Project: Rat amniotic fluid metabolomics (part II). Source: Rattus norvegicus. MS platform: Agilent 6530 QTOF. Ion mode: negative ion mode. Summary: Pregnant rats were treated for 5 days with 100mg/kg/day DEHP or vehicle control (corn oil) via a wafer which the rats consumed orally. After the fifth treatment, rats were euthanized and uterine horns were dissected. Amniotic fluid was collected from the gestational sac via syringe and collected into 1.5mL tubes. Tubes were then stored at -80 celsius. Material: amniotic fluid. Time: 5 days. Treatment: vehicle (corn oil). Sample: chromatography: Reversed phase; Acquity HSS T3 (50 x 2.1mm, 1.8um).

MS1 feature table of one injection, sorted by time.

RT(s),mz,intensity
1315,238.078,9.8e2
1315,201.889,2.0e3
1315,121.905,1.7e3
1316,184.913,9.7e2
1316,249.149,9.1e2
1316,299.150,1.1e3
1317,694.289,2.5e3
1317,622.294,1.9e3
1317,650.278,1.9e3
1317,700.304,1.8e3
1317,431.316,1.7e3
1317,762.276,1.4e3
1317,309.160,1.3e3
1317,636.261,2.1e3
1317,99.926,1.1e3
1318,233.862,1.9e3
1318,279.867,1.5e3
1318,660.260,4.1e3
1318,718.286,3.9e3
1318,160.842,2.2e3
1318,854.259,1.4e3
1318,714.273,1.3e3
1318,792.285,1.1e3
1318,416.337,1.1e3
1318,776.244,1.1e3
1318,187.874,1.0e3
1318,125.874,1.0e3
1319,674.276,3.5e3
1319,724.303,3.3e3
1319,646.288,3.2e3
1319,786.273,2.2e3
1319,516.287,1.9e3
1319,680.317,1.4e3
1319,594.302,1.3e3
1319,583.322,1.3e3
1319,708.256,1.1e3
1319,194.923,9.4e2
1319,602.301,2.6e3
1319,502.146,1.2e3
1319,172.868,1.2e3
1319,243.890,1.1e3
1320,600.204,2.4e3
1320,630.238,1.8e3
1320,369.241,1.8e3
1320,309.167,1.5e3
1320,636.254,1.5e3
1320,558.237,1.5e3
1320,498.320,1.5e3
1320,257.821,9.5e2
1320,260.907,9.2e2
1320,568.266,4.4e3
1320,592.266,4.1e3
1320,624.207,2.2e3
1320,654.236,2.0e3
1320,359.189,1.1e3
1321,299.233,2.2e3
1321,135.898,1.4e3
1321,380.261,1.3e3
1321,184.909,1.0e3
1322,114.934,1.5e3
1322,118.927,1.8e3
1323,304.915,2.1e3
1323,300.901,1.0e3
1323,269.212,3.2e3
1323,369.242,2.0e3
1323,224.063,1.2e3
1324,622.292,2.3e3
1324,243.889,1.4e3
1324,636.259,4.7e3
1324,694.288,4.4e3
1324,700.307,2.9e3
1324,762.277,2.0e3
1324,854.258,1.5e3
1324,708.258,1.1e3
1324,792.291,1.0e3
1324,712.260,9.6e2
1325,650.278,4.4e3
1325,646.290,3.5e3
1325,724.306,3.2e3
1325,786.275,2.6e3
1325,159.947,2.4e3
1325,504.309,2.4e3
1325,714.272,1.4e3
1325,684.261,1.3e3
1325,426.171,1.1e3
1325,498.353,9.1e2
1325,602.301,4.7e3
1325,528.310,4.2e3
1325,842.590,3.0e3
1325,382.182,2.0e3
1325,680.316,1.9e3
1325,818.591,1.9e3
1325,179.056,1.8e3
1325,585.344,1.7e3
1325,368.247,1.6e3
1325,736.259,1.5e3
1325,85.947,1.2e3
1325,389.231,9.8e2
1326,299.414,1.6e3
1326,440.191,9.8e2
1326,393.284,1.9e3
1326,544.265,1.7e3
1327,977.564,1.4e3
1327,428.187,1.2e3
1327,600.205,4.6e3
1327,335.235,4.5e3
1327,624.206,4.2e3
1327,273.186,2.6e3
1327,569.268,2.5e3
1327,630.236,2.4e3
1327,654.235,2.1e3
1327,722.226,1.2e3
1327,417.264,1.2e3
1328,558.237,1.7e3
1328,333.220,1.3e3
1328,688.249,9.7e2
1328,670.288,2.8e3
1328,443.245,2.5e3
1328,445.258,1.9e3
1328,794.590,1.5e3
1328,480.308,1.2e3
1329,598.287,2.1e3
1329,676.302,1.9e3
1329,552.329,3.9e3
1329,382.255,2.6e3
1329,502.143,1.6e3
1329,233.862,1.4e3
1329,494.109,9.5e2
1330,162.839,1.6e3
1330,213.186,1.4e3
1330,378.920,1.3e3
1330,117.929,3.1e3
1330,429.220,1.4e3
1330,328.895,9.2e2
1330,164.837,9.0e2
1331,201.889,2.0e3
1331,309.175,1.9e3
1331,180.973,1.6e3
1331,257.212,1.5e3
1331,492.110,1.0e3
1331,508.876,9.8e2
1331,279.868,9.4e2
1331,149.918,9.0e2
1331,205.840,2.0e3
1331,591.350,1.7e3
1331,269.839,1.0e3
1331,221.946,1.0e3
1332,304.914,2.3e3
1332,502.293,2.0e3
1332,232.915,1.4e3
1332,414.889,9.1e2
1333,164.926,3.9e3
1333,310.930,2.5e3
1333,440.889,1.5e3
1333,372.900,1.4e3
1333,198.931,1.4e3
1333,166.923,1.3e3
1333,284.877,1.0e3
1333,184.913,1.0e3
1333,207.837,1.9e3
1334,203.885,1.1e3
1334,518.153,9.7e2
1334,119.908,4.1e3
1334,604.316,1.3e3
1334,874.248,1.1e3
1335,738.275,4.8e3
1335,134.887,3.3e3
1335,660.261,2.2e3
1335,115.955,2.2e3
1335,744.291,2.1e3
1335,361.204,1.7e3
1335,796.231,1.0e3
1335,680.247,1.0e3
1335,807.266,9.7e2
1335,159.946,3.1e3
1335,179.056,2.1e3
1335,231.931,1.4e3
1335,85.947,1.3e3
1335,225.063,1.2e3
1335,640.254,1.2e3
1335,218.959,9.0e2
1336,688.262,2.5e3
1336,537.086,1.5e3
1336,669.401,1.0e3
1336,469.266,9.8e2
1336,806.264,2.4e3
1336,520.265,2.4e3
1336,225.061,1.1e3
1336,151.040,9.3e2
1336,710.247,9.1e2
1336,415.248,9.0e2
1337,556.318,4.3e3
1337,973.627,2.3e3
1337,666.275,1.9e3
1337,558.316,1.8e3
1337,295.226,1.6e3
1337,728.245,1.5e3
1337,694.266,1.5e3
1337,662.267,1.3e3
1337,534.306,1.2e3
